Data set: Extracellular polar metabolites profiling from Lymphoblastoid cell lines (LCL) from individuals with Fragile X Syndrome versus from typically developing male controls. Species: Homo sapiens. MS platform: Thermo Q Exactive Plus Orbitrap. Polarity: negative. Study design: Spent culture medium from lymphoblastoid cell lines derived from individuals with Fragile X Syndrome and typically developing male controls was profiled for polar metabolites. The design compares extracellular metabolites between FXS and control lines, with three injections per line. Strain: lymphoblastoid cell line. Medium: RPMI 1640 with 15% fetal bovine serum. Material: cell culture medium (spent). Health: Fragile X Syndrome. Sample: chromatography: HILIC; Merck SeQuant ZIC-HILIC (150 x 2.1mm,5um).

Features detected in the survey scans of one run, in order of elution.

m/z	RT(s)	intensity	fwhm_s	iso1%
172.051	918	5.4e4	15	-
219.088	918	5.2e4	16	-
176.082	918	5.0e4	19	-
151.061	918	5.0e4	20	-
169.051	918	5.0e4	12	-
185.046	918	4.9e4	7	-
176.057	918	4.5e4	6	-
108.019	919	2.3e5	23	-
96.976	919	1.3e5	9	-
76.003	919	5.4e4	4	-
94.040	919	5.1e4	9	-
94.003	925	1.2e5	7	-
117.020	925	6.2e4	7	-
148.051	927	4.5e5	47	-
117.927	927	4.1e5	7	-
150.066	927	2.2e5	19	-
78.958	927	2.0e5	26	-
193.072	927	6.9e4	9	-
176.046	927	6.8e4	26	-
205.073	927	6.4e4	37	-
229.084	927	5.9e4	9	-
212.094	927	5.8e4	16	-
203.093	927	5.5e4	31	-
169.051	927	5.3e4	7	-
149.035	927	5.2e4	20	-
143.035	927	5.1e4	26	-
177.041	927	4.9e4	25	-
203.057	927	4.7e4	9	-
96.976	930	1.3e5	9	-
90.932	934	2.2e5	108	-
153.030	934	5.0e4	72	-
137.046	934	4.9e4	31	-
230.068	934	4.7e4	6	-
117.927	938	4.1e5	12	-
143.107	938	3.4e5	15	-
94.992	938	2.8e5	135	-
96.976	940	1.2e5	7	-
172.976	940	5.1e4	175	-
117.927	943	4.2e5	16	-
91.029	943	3.7e5	10	-
98.023	944	4.4e5	31	-
121.028	946	3.3e5	19	-
148.051	947	3.7e5	12	-
217.073	947	5.0e4	9	-
177.041	947	4.9e4	19	-
143.107	949	3.2e5	28	-
91.029	952	3.9e5	7	-
238.948	952	5.2e4	140	-
121.028	959	3.3e5	23	-
96.976	959	1.2e5	29	-
150.066	962	2.3e5	42	-
150.030	962	1.2e5	16	-
94.003	962	9.9e4	13	-
158.035	962	6.6e4	20	-
177.041	962	6.2e4	10	-
164.082	962	6.1e4	10	-
196.062	962	6.0e4	22	-
165.077	962	6.0e4	9	-
151.061	962	5.7e4	20	-
199.073	962	5.5e4	13	-
203.093	962	5.4e4	20	-
230.068	962	5.1e4	7	-
190.061	962	5.1e4	18	-
170.046	962	5.1e4	7	-
146.054	962	5.0e4	35	-
172.051	962	5.0e4	19	-
217.073	962	5.0e4	12	-
162.030	962	4.9e4	18	-
126.030	962	4.6e4	48	-
98.023	963	4.5e5	7	-
159.030	963	8.1e4	13	-
141.029	963	5.8e4	22	-
143.035	963	5.0e4	4	-
84.019	963	4.9e4	6	-
117.927	974	4.4e5	19	-
143.107	975	3.3e5	15	-
96.976	979	1.1e5	15	-
117.927	981	4.3e5	7	-
100.984	981	1.7e5	97	-
117.020	981	7.3e4	6	-
174.078	981	5.8e4	12	-
176.082	981	4.7e4	12	-
91.029	982	4.0e5	12	9
